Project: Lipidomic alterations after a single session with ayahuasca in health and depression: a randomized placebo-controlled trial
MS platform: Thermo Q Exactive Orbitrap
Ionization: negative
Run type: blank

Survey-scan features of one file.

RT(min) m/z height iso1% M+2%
10.75 198.9757 3.0e5 - -
10.75 900.5959 2.7e5 - -
10.75 101.0608 2.5e5 - -
10.75 790.5614 2.3e5 - -
10.76 196.9944 4.3e5 - -
10.76 141.0216 4.3e5 - -
10.76 350.9480 3.7e5 - -
10.76 612.3672 3.3e5 - -
10.76 531.2843 3.1e5 - -
10.76 897.3477 3.1e5 76 -
10.76 507.4786 3.0e5 - -
10.76 372.8865 3.0e5 - -
10.76 301.0109 2.8e5 - -
10.76 257.0522 2.8e5 - -
10.76 876.3023 2.6e5 - -
10.76 140.9725 2.5e5 - -
10.76 211.1341 2.4e5 - -
10.76 275.1504 2.2e5 - -
10.76 275.9714 2.0e5 - -
10.77 749.7028 3.8e5 - -
10.77 715.3952 2.8e5 - -
10.77 276.9589 2.6e5 - -
10.77 807.3340 2.6e5 - -
10.77 217.0887 2.3e5 - -
10.78 574.9656 3.7e5 - -
10.78 469.0295 3.5e5 - -
10.78 285.0264 3.4e5 - -
10.78 457.9993 3.3e5 - -
10.78 275.0265 2.9e5 - -
10.78 314.9807 2.7e5 - -
10.78 484.3131 2.6e5 - -
10.78 375.2936 2.5e5 - -
10.78 318.0369 2.5e5 - -
10.78 172.1425 2.4e5 - -
10.78 125.0432 2.4e5 - -
10.78 440.9498 2.2e5 - -
10.80 759.4036 3.1e5 - -
10.80 759.3498 2.4e5 - -
10.80 396.8765 2.3e5 - -
10.80 592.9222 2.3e5 - -
10.81 151.0401 2.6e5 - -
10.81 353.9294 2.3e5 - -
10.81 194.9888 2.3e5 - -
10.81 113.0609 2.2e5 - -
10.81 456.9347 1.8e5 - -
10.82 549.5259 3.0e5 - -
10.82 195.9331 2.5e5 - -
10.83 416.9759 3.4e5 - -
10.83 381.2627 2.5e5 - -
10.83 287.0449 2.4e5 - -
10.83 760.4053 1.8e5 - -
10.84 224.0235 2.9e5 - -
10.84 213.0259 2.8e5 - -
10.84 217.0171 2.7e5 - -
10.84 285.2712 2.4e5 - -
10.84 598.9391 2.3e5 - -
10.84 186.1137 2.2e5 - -
10.84 313.1297 2.0e5 - -
10.85 623.5741 4.5e5 - -
10.85 494.5030 2.6e5 - -
10.87 301.0780 2.4e5 - -
10.87 141.0615 2.4e5 - -
10.88 679.5520 3.5e5 - -
10.88 473.2823 3.2e5 - -
10.88 492.9626 3.2e5 - -
10.88 410.4091 2.1e5 - -
10.88 206.9947 1.8e5 - -
10.89 605.4624 3.1e5 - -
10.89 334.9931 2.9e5 - -
10.89 252.9789 2.4e5 - -
10.89 500.9165 2.4e5 - -
10.89 209.0045 2.3e5 - -
10.89 303.1817 2.0e5 - -
10.90 361.1871 2.7e5 - -
10.90 150.0020 2.3e5 - -
10.90 347.1716 2.2e5 - -
10.90 301.2022 1.9e5 - -
10.90 405.2130 1.7e5 - -
10.91 747.7231 4.2e5 - -
10.91 362.9821 3.4e5 - -
10.91 358.9621 2.6e5 - -
10.91 239.1287 2.2e5 - -
10.91 187.1341 2.0e5 - -
10.91 334.9386 2.0e5 - -
10.92 125.0432 2.7e5 - -
10.92 315.9277 2.1e5 - -
10.92 317.0188 1.9e5 - -
10.94 306.0268 2.7e5 - -
10.94 216.9891 2.3e5 - -
10.94 330.9476 2.3e5 - -
10.95 594.2790 2.6e5 - -
10.95 791.7507 2.5e5 - -
10.95 760.4059 2.2e5 - -
10.95 203.9910 2.2e5 - -
10.95 248.0803 2.1e5 - -
10.95 373.0108 1.5e5 - -
10.96 457.2451 2.2e5 - -
10.96 173.1184 1.8e5 - -
10.97 375.1664 2.7e5 - -
10.97 651.2470 2.6e5 - -
10.97 227.1292 2.6e5 - -
10.97 543.2304 2.6e5 - -
10.97 403.2339 2.5e5 - -
10.97 631.5079 2.5e5 - -
10.97 748.7274 2.5e5 - -
10.97 309.1740 2.3e5 - -
10.97 459.2607 2.0e5 - -
10.98 328.8849 2.7e5 - -
10.98 199.1340 2.2e5 - -
11.00 949.8561 4.5e5 80 -
11.00 437.4367 4.4e5 - -
11.00 654.5792 4.4e5 - -
11.00 925.8114 3.6e5 - -
11.00 417.2499 2.2e5 - -
11.01 141.0114 3.8e5 - -
11.01 129.0194 2.1e5 - -
11.01 415.1975 2.1e5 - -
11.02 889.5124 2.7e5 - -
11.02 407.2834 2.2e5 - -
11.02 373.2237 1.8e5 - -
11.03 438.9669 3.2e5 - -
11.03 789.7712 2.6e5 - -
11.03 287.1140 2.4e5 - -
11.03 375.2391 2.2e5 - -
11.03 333.1922 2.2e5 - -
11.03 561.3275 2.1e5 - -
11.03 341.2702 1.9e5 - -
11.04 303.1453 3.5e5 - -
11.04 280.9790 2.9e5 - -
11.04 183.1026 2.6e5 - -
11.04 327.1454 2.1e5 - -
11.04 253.1434 1.8e5 - -
11.06 155.1078 1.9e5 - -
11.07 172.1425 2.3e5 - -
11.07 489.2713 2.0e5 - -
11.07 915.5604 2.0e5 - -
11.08 603.2521 3.2e5 - -
11.08 837.5588 2.3e5 - -
11.08 285.1711 2.2e5 - -
11.09 228.0454 2.7e5 - -
11.10 464.0159 3.2e5 - -
11.10 536.5499 3.2e5 - -
11.10 209.9692 1.8e5 - -
11.12 487.2905 2.9e5 - -
11.12 982.5616 2.6e5 - -
11.12 853.5391 2.4e5 - -
11.12 173.0820 2.2e5 - -
11.12 325.2388 2.1e5 - -
11.12 141.0617 1.9e5 - -
11.13 859.5673 4.2e5 - -
11.13 550.5656 3.7e5 - -
11.13 302.9992 3.6e5 - -
11.13 1007.5836 2.9e5 - -
11.13 411.3485 2.4e5 - -
11.13 1066.5490 2.2e5 - -
11.13 478.9347 1.7e5 - -
11.14 676.2938 2.8e5 - -
11.14 1063.5750 2.6e5 84 -
11.15 882.6239 2.5e5 - -
11.15 215.1654 2.3e5 - -
11.15 951.5641 2.2e5 - -
11.15 367.2857 1.8e5 - -
11.15 231.0875 1.7e5 - -
11.16 419.2288 2.9e5 - -
11.16 543.2300 2.3e5 - -
11.16 408.1904 2.2e5 - -
11.16 418.9676 1.9e5 - -
11.18 877.5311 3.3e5 - -
11.18 227.1290 2.6e5 - -
11.19 839.5753 3.9e5 - -
11.19 366.2708 3.7e5 - -
11.19 801.5523 2.7e5 - -
11.19 834.5462 2.3e5 - -
11.19 831.8175 2.3e5 - -
11.20 1003.6069 4.3e5 59 57
11.20 701.5948 4.1e5 - -
11.20 702.5970 3.3e5 - -
11.20 764.6012 2.8e5 - -
11.20 919.5696 2.7e5 - -
11.20 494.3414 2.7e5 - -
11.20 879.5308 2.3e5 - -
11.20 375.2391 2.2e5 - -
11.21 925.5779 4.4e5 56 -
11.21 881.6225 3.8e5 - -
11.21 875.5710 3.6e5 - -
11.21 748.5849 3.1e5 - -
11.21 405.2133 2.8e5 - -
11.21 297.0083 2.6e5 - -
11.21 651.2469 2.0e5 - -
11.22 1006.5837 2.8e5 - -
11.22 479.4838 2.6e5 - -
11.22 592.2813 2.5e5 146 -
11.22 457.2811 2.3e5 - -
11.22 353.3061 1.7e5 - -
11.22 283.1187 1.6e5 - -
11.23 351.2210 4.4e5 - -
11.23 961.5526 3.9e5 - -
11.23 1112.5702 2.8e5 - -
11.23 275.0265 1.9e5 - -
11.23 204.0000 1.7e5 - -
11.25 717.5893 3.5e5 - -
11.25 141.0112 3.5e5 - -
11.25 459.3273 2.7e5 - -
11.25 447.2713 2.5e5 - -
11.25 341.2698 2.5e5 - -
11.25 401.1818 2.1e5 - -
11.26 475.1749 2.8e5 - -
11.26 300.0809 2.6e5 - -
11.27 962.5550 3.8e5 96 78
11.27 1076.5959 3.4e5 - -
11.27 871.5928 3.3e5 - -
11.27 1075.5934 2.4e5 - -
11.27 419.2402 2.3e5 - -
11.27 198.9756 2.3e5 - -
11.27 183.0331 2.1e5 - -
11.27 112.0769 2.0e5 - -
11.28 842.5927 4.0e5 - -
11.28 775.6871 3.5e5 - -
11.28 782.5907 3.2e5 - -
11.28 574.9656 2.8e5 - -
11.28 287.1505 2.6e5 - -
11.28 448.9971 2.4e5 - -
11.28 981.6035 2.4e5 - -
11.28 977.9229 2.1e5 - -
11.29 217.0137 3.9e5 - -
11.29 873.5884 2.9e5 - -
11.29 125.0432 2.8e5 - -
11.29 108.9965 2.4e5 - -
11.29 264.1609 2.4e5 - -
11.29 170.9113 2.2e5 - -
11.29 101.0608 1.9e5 - -
11.29 397.3327 1.8e5 - -
11.31 747.5823 3.6e5 - -
11.31 385.2238 2.1e5 - -
11.31 199.0528 2.0e5 - -
11.31 200.1739 2.0e5 - -
11.31 343.1403 1.9e5 - -
11.31 102.8508 1.9e5 - -
11.32 318.9955 2.7e5 - -
11.33 1111.5692 2.5e5 - -
11.33 477.3252 2.2e5 - -
11.33 627.0185 2.2e5 - -
11.33 231.0875 2.0e5 - -
11.33 137.0608 1.5e5 - -
11.34 549.5258 2.1e5 - -
11.34 847.6521 2.0e5 - -
11.34 215.0100 1.5e5 - -
11.35 806.6181 4.5e5 69 -
11.35 699.6149 4.3e5 - -
11.35 980.6051 4.0e5 - -
11.35 150.0018 2.7e5 - -
11.35 406.2892 2.3e5 - -
11.35 341.2234 1.6e5 - -
11.37 843.8542 3.3e5 - -
11.37 323.2209 2.9e5 - -
11.37 125.9948 2.3e5 - -
11.37 202.9970 2.2e5 - -
11.37 224.0235 2.0e5 - -
11.37 475.2913 2.0e5 - -
11.37 501.3073 1.9e5 - -
11.37 555.3021 1.9e5 - -
11.37 410.1630 1.8e5 - -
11.37 423.4212 1.6e5 - -
11.38 217.0132 4.0e5 - -
11.38 621.0016 3.5e5 - -
11.38 125.0973 2.7e5 - -
11.38 465.9869 2.2e5 - -
11.38 477.2711 2.0e5 - -
11.39 849.6324 3.7e5 - -
11.39 850.6337 3.5e5 - -
11.39 661.5496 2.3e5 - -
11.39 457.9992 2.3e5 - -
11.39 282.2522 1.4e5 - -
11.40 257.1762 2.5e5 - -
11.40 427.3065 1.7e5 - -
11.41 521.5305 3.3e5 - -
11.41 297.0082 2.0e5 - -
11.41 347.2075 1.8e5 - -
11.43 461.2762 2.1e5 - -
11.43 110.9758 2.1e5 - -
11.43 270.9263 1.9e5 - -
11.44 141.0113 3.4e5 - -
11.44 141.0124 2.4e5 - -
11.44 447.2240 2.4e5 - -
11.44 311.1501 2.3e5 - -
11.44 523.3307 1.9e5 - -
11.45 535.5462 2.5e5 - -
11.45 885.9010 2.3e5 - -
11.45 287.0450 2.3e5 - -
11.45 217.0880 1.8e5 - -
11.45 141.0616 1.6e5 - -
11.46 193.9621 1.9e5 - -
11.48 355.0108 1.8e5 - -
11.48 627.0186 1.4e5 - -
11.49 199.0530 2.6e5 - -
11.49 495.4423 2.2e5 - -
11.49 687.3632 1.9e5 - -
11.50 703.7338 3.5e5 66 -
11.50 351.1217 2.2e5 - -
11.50 523.2563 1.8e5 - -
11.50 165.0670 1.6e5 - -
11.51 549.5617 3.1e5 - -
11.51 418.2158 2.0e5 - -
11.51 127.0401 2.0e5 - -
11.51 182.9886 1.9e5 - -
11.51 487.2552 1.8e5 - -
11.51 337.1424 1.8e5 - -
11.52 847.6524 2.5e5 - -
11.52 227.0536 1.9e5 - -
11.52 137.0608 1.9e5 - -
11.52 352.2128 1.8e5 - -
11.54 717.7496 3.3e5 60 -
11.54 669.2961 2.7e5 - -
11.54 343.1399 2.5e5 - -
11.54 469.1581 2.0e5 - -
11.54 277.1295 1.6e5 - -
11.54 238.9897 1.6e5 - -
11.55 257.0522 2.4e5 - -
11.55 355.2125 1.6e5 - -
11.56 217.0140 3.8e5 - -
11.56 231.1238 1.9e5 - -
11.56 445.2080 1.7e5 - -
11.56 563.5769 1.7e5 - -
11.57 745.7806 2.9e5 - -
11.57 340.2940 2.0e5 - -
11.57 255.0878 1.9e5 - -
11.57 848.6545 1.7e5 - -
11.57 211.0978 1.5e5 - -
11.58 383.1438 3.0e5 - -
11.58 422.3023 2.9e5 - -
11.58 269.1762 2.4e5 - -
11.58 144.1111 2.1e5 - -
11.58 264.1608 2.1e5 - -
11.58 195.1028 2.0e5 - -
11.58 377.1821 1.9e5 - -
11.58 357.1558 1.9e5 - -
11.58 313.2023 1.8e5 - -
11.58 224.0235 1.8e5 - -
11.59 409.4052 2.2e5 - -
11.59 306.0266 2.1e5 - -
11.59 577.5929 2.0e5 - -
11.59 291.1454 1.9e5 - -
11.59 323.1689 1.8e5 - -
11.62 759.7962 2.9e5 - -
11.62 411.1793 2.4e5 - -
11.62 392.1565 2.0e5 - -
11.62 301.0108 2.0e5 - -
11.63 447.2713 2.7e5 - -
11.63 341.1372 2.5e5 - -
11.63 359.2442 2.1e5 - -
11.66 787.8279 3.0e5 - -
11.66 465.9866 2.4e5 - -
11.66 101.0608 2.3e5 - -
11.66 141.0615 1.7e5 - -
11.66 144.1111 1.6e5 - -
11.66 619.3001 1.6e5 - -
11.67 399.2389 3.2e5 - -
11.67 173.0043 2.8e5 - -
11.67 141.0124 2.3e5 - -
11.67 159.1026 2.3e5 - -
11.67 494.2245 2.2e5 - -
11.67 471.2599 2.0e5 - -
11.67 459.2241 2.0e5 - -
11.67 627.0185 1.8e5 - -
11.68 459.2605 4.0e5 - -
11.68 473.2390 2.9e5 - -
11.68 469.1578 1.7e5 - -
11.69 391.1979 3.3e5 - -
11.69 329.2335 3.0e5 - -
11.69 271.1555 2.9e5 - -
11.69 801.8430 2.3e5 - -
11.69 413.2544 2.1e5 - -
11.69 314.1687 2.1e5 - -
11.69 533.2965 2.0e5 - -
11.69 143.0350 1.9e5 - -
11.69 422.2056 1.8e5 - -
11.69 300.0809 1.8e5 - -
11.70 211.1340 3.5e5 - -
11.70 687.5721 2.6e5 - -
11.70 338.2397 2.5e5 - -
11.72 401.1817 3.1e5 - -
11.72 410.1635 2.5e5 - -
11.72 231.1239 2.2e5 - -
11.73 309.1740 3.6e5 - -
11.73 355.1764 3.3e5 - -
11.73 459.3274 3.1e5 - -
11.73 461.2759 2.8e5 - -
11.73 418.2157 2.8e5 - -
11.73 358.9621 2.8e5 - -
11.73 441.0183 2.7e5 - -
11.73 467.2056 2.7e5 - -
11.73 423.4211 2.6e5 - -
11.73 409.3324 2.5e5 - -
11.73 211.0977 2.4e5 - -
11.73 297.1347 2.4e5 - -
11.73 337.2056 2.2e5 - -
11.73 485.3093 2.1e5 - -
11.73 669.2964 2.0e5 - -
11.73 209.0672 2.0e5 - -
11.73 591.3188 2.0e5 - -
